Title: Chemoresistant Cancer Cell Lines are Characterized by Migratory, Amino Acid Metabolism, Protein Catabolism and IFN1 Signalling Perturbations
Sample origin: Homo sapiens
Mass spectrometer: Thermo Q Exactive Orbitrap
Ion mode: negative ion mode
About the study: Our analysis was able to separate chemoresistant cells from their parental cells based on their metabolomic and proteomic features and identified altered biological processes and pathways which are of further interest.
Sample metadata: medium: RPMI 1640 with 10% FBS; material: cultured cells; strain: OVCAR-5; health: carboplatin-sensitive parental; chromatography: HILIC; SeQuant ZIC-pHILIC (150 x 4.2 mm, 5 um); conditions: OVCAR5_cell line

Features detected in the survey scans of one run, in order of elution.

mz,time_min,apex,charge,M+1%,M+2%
205.799,8.42,3.1e5,-,-,-
280.025,8.42,2.5e5,-,-,-
189.034,8.43,1.3e6,-,-,-
218.563,8.43,4.2e5,-,-,-
205.816,8.45,3.3e5,-,-,-
160.061,8.48,1.1e6,-,-,-
316.001,8.50,9.9e5,-,-,-
317.999,8.50,7.6e5,-,-,-
438.133,8.50,3.7e5,-,-,-
487.305,8.50,2.6e5,-,-,-
319.997,8.50,2.6e5,-,-,-
672.437,8.51,7.9e5,1,28,-
203.814,8.51,3.9e5,-,-,-
898.603,8.54,3.3e5,-,-,-
170.997,8.54,3.1e5,-,-,-
437.213,8.56,1.5e6,1,21,-
240.085,8.56,2.7e5,-,-,-
222.097,8.59,4.3e5,-,-,-
139.007,8.59,2.9e5,-,-,-
274.801,8.62,1.9e6,-,-,-
570.211,8.62,1.6e6,1,26,41
281.099,8.62,1.3e6,-,-,-
479.160,8.62,2.8e5,-,-,-
537.933,8.63,3.9e5,-,-,-
203.814,8.63,3.7e5,-,-,-
449.000,8.63,2.8e5,-,-,-
405.010,8.65,9.0e5,1,21,88
243.080,8.65,8.4e5,-,-,-
306.104,8.65,2.9e5,-,-,-
188.063,8.65,2.9e5,-,-,-
388.696,8.65,2.7e5,-,-,-
280.795,8.65,2.6e5,-,-,-
273.124,8.66,6.1e5,-,-,-
117.034,8.66,5.1e5,-,-,-
369.034,8.66,4.5e5,-,-,-
263.098,8.66,2.7e5,-,-,-
191.019,8.66,2.5e5,-,-,-
703.210,8.68,2.6e6,1,40,17
413.023,8.68,1.5e6,1,18,54
539.931,8.68,3.3e5,-,-,-
